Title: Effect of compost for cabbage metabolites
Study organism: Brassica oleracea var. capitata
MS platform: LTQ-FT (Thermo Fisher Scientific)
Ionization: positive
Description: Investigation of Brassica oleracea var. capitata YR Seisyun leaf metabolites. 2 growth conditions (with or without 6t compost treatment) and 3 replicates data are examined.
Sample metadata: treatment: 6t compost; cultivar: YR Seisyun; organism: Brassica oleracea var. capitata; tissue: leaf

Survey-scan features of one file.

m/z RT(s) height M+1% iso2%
117.590 2246 1.0e4 - -
540.939 2246 1.0e4 - -
249.206 2248 2.0e4 - -
1495.815 2248 1.5e4 - -
1104.706 2250 1.2e4 - -
381.035 2252 3.7e4 - -
189.018 2252 1.4e4 - -
850.544 2252 9.0e3 - -
341.250 2252 7.4e3 - -
378.017 2254 1.1e4 - -
188.019 2259 2.2e4 - -
641.271 2259 1.8e4 - -
224.185 2259 1.3e4 - -
726.376 2259 1.1e4 - -
359.261 2259 9.7e3 - -
389.111 2261 1.3e4 - -
1118.789 2261 8.9e3 - -
811.878 2261 7.7e3 - -
117.589 2263 1.4e4 - -
308.000 2265 1.8e4 - -
812.420 2265 1.1e4 - -
728.366 2265 1.1e4 - -
843.453 2267 1.0e4 - -
1124.723 2268 1.4e4 - -
304.646 2268 1.0e4 - -
382.029 2271 2.4e4 - -
249.206 2271 2.0e4 - -
599.409 2273 2.6e4 - -
377.032 2273 1.8e4 - -
304.636 2273 1.2e4 - -
810.453 2273 9.7e3 75 -
376.021 2273 8.4e3 - -
541.281 2275 3.2e4 - -
540.603 2275 1.3e4 - -
1146.753 2275 1.0e4 - -
267.236 2277 9.7e3 - -
655.396 2277 9.0e3 - -
378.017 2279 1.2e4 - -
309.997 2281 1.8e4 - -
254.089 2283 1.3e4 - -
811.401 2285 2.9e4 - -
327.271 2285 9.9e3 - -
304.646 2285 9.4e3 - -
382.029 2287 2.7e4 - -
188.019 2287 2.1e4 - -
726.345 2287 1.9e4 - -
540.927 2287 1.4e4 - -
843.455 2287 1.2e4 - -
610.211 2287 1.2e4 - -
345.281 2287 1.1e4 - -
540.621 2287 9.9e3 - -
381.035 2289 3.6e4 - -
188.016 2289 2.1e4 - -
315.093 2289 1.5e4 - -
850.545 2289 1.3e4 - -
188.021 2289 1.1e4 - -
541.614 2289 8.5e3 - -
726.389 2289 7.6e3 - -
189.020 2289 7.0e3 - -
253.086 2291 4.9e4 - -
266.232 2291 4.4e4 - -
389.111 2291 1.4e4 - -
189.018 2291 1.4e4 - -
493.117 2291 1.3e4 - -
304.646 2291 1.3e4 - -
405.209 2293 7.0e3 - -
308.000 2295 2.3e4 - -
612.208 2295 1.4e4 - -
835.518 2295 1.3e4 - -
198.185 2295 8.9e3 - -
188.020 2297 1.8e4 - -
391.284 2297 8.5e3 - -
1118.793 2297 7.6e3 - -
380.037 2299 1.7e4 - -
612.289 2299 1.1e4 - -
811.903 2301 1.6e4 - -
616.407 2301 1.4e4 - -
1139.568 2303 9.5e3 - -
381.035 2305 3.3e4 - -
1104.705 2305 1.2e4 - -
726.377 2305 1.0e4 - -
1124.723 2305 9.5e3 - -
810.453 2305 8.9e3 - -
235.173 2305 7.8e3 - -
615.404 2308 3.1e4 - -
382.029 2308 2.8e4 - -
189.015 2308 1.5e4 - -
811.877 2308 7.7e3 - -
125.347 2310 7.4e3 - -
117.591 2310 7.2e3 - -
818.412 2312 2.2e4 - -
249.206 2312 1.9e4 - -
223.506 2314 1.1e4 - -
835.516 2314 9.7e3 - -
235.165 2314 7.2e3 - -
449.266 2316 3.3e4 - -
224.185 2316 1.3e4 - -
1134.741 2316 9.5e3 - -
381.035 2318 3.5e4 - -
188.016 2318 2.1e4 - -
309.997 2318 1.7e4 - -
466.292 2318 1.0e4 - -
835.490 2318 7.7e3 - -
389.111 2320 1.5e4 - -
559.362 2320 9.2e3 - -
376.287 2320 9.0e3 - -
651.365 2320 8.2e3 - -
541.281 2322 3.4e4 - -
541.615 2322 1.4e4 - -
480.157 2322 1.1e4 - -
341.250 2322 9.1e3 - -
611.276 2322 7.1e3 - -
728.365 2324 8.5e3 - -
382.029 2326 3.0e4 - -
308.000 2326 2.1e4 - -
608.267 2326 9.0e3 - -
1147.759 2326 8.9e3 - -
405.196 2328 1.3e4 - -
1118.791 2328 9.3e3 - -
540.622 2330 1.0e4 - -
478.292 2332 3.6e4 - -
609.239 2332 9.0e3 - -
304.646 2334 1.2e4 - -
382.029 2336 2.6e4 - -
545.943 2336 1.2e4 - -
405.447 2336 9.7e3 - -
378.049 2336 8.1e3 - -
189.018 2339 1.6e4 - -
235.173 2339 1.0e4 - -
1150.612 2339 9.7e3 - -
850.544 2339 9.4e3 - -
253.086 2341 4.1e4 20 -
117.589 2341 1.3e4 - -
1139.571 2341 8.9e3 - -
189.020 2343 1.0e4 - -
559.364 2343 1.0e4 - -
224.185 2343 8.7e3 - -
480.157 2345 1.2e4 - -
304.636 2345 1.1e4 - -
1124.721 2345 9.7e3 - -
267.236 2347 8.7e3 - -
309.997 2349 1.7e4 - -
249.206 2349 1.7e4 - -
315.093 2349 1.5e4 - -
405.209 2349 9.0e3 - -
338.341 2351 2.1e4 - -
601.350 2351 1.3e4 - -
628.194 2351 1.3e4 - -
327.271 2351 1.2e4 - -
343.266 2351 1.1e4 - -
579.269 2351 8.6e3 - -
381.035 2353 4.1e4 - -
540.604 2353 1.2e4 - -
324.207 2353 8.0e3 - -
378.019 2353 7.2e3 - -
811.876 2353 7.1e3 - -
266.232 2355 3.7e4 - -
379.047 2355 7.8e3 - -
715.454 2355 7.3e3 - -
609.302 2357 3.1e4 - -
308.000 2357 2.9e4 - -
380.038 2357 1.9e4 - -
1101.736 2357 1.4e4 - -
540.927 2357 1.1e4 - -
1119.766 2357 1.0e4 - -
237.187 2357 9.6e3 - -
376.021 2357 9.5e3 - -
189.019 2357 9.2e3 - -
382.029 2359 3.1e4 - -
655.396 2359 1.4e4 - -
315.093 2361 1.2e4 - -
726.345 2363 1.3e4 - -
615.404 2363 1.2e4 - -
727.330 2363 9.9e3 - -
611.264 2363 7.8e3 - -
266.232 2365 4.1e4 - -
545.943 2367 1.5e4 - -
379.045 2367 9.4e3 - -
609.235 2367 8.5e3 - -
1124.721 2370 1.6e4 - -
478.292 2372 2.9e4 - -
249.206 2372 1.7e4 - -
850.545 2372 8.0e3 - -
1101.616 2374 1.9e4 - -
812.415 2374 1.3e4 - -
345.282 2374 1.1e4 - -
1150.613 2374 8.2e3 - -
541.281 2376 3.5e4 - -
338.341 2376 2.5e4 - -
380.022 2376 2.3e4 - -
309.997 2376 1.7e4 - -
315.093 2376 1.3e4 - -
223.503 2376 9.7e3 - -
391.284 2376 7.5e3 - -
266.232 2378 3.5e4 - -
610.305 2378 1.1e4 - -
304.646 2378 8.9e3 - -
1101.763 2380 9.8e3 - -
381.035 2382 3.3e4 - -
540.938 2382 8.5e3 - -
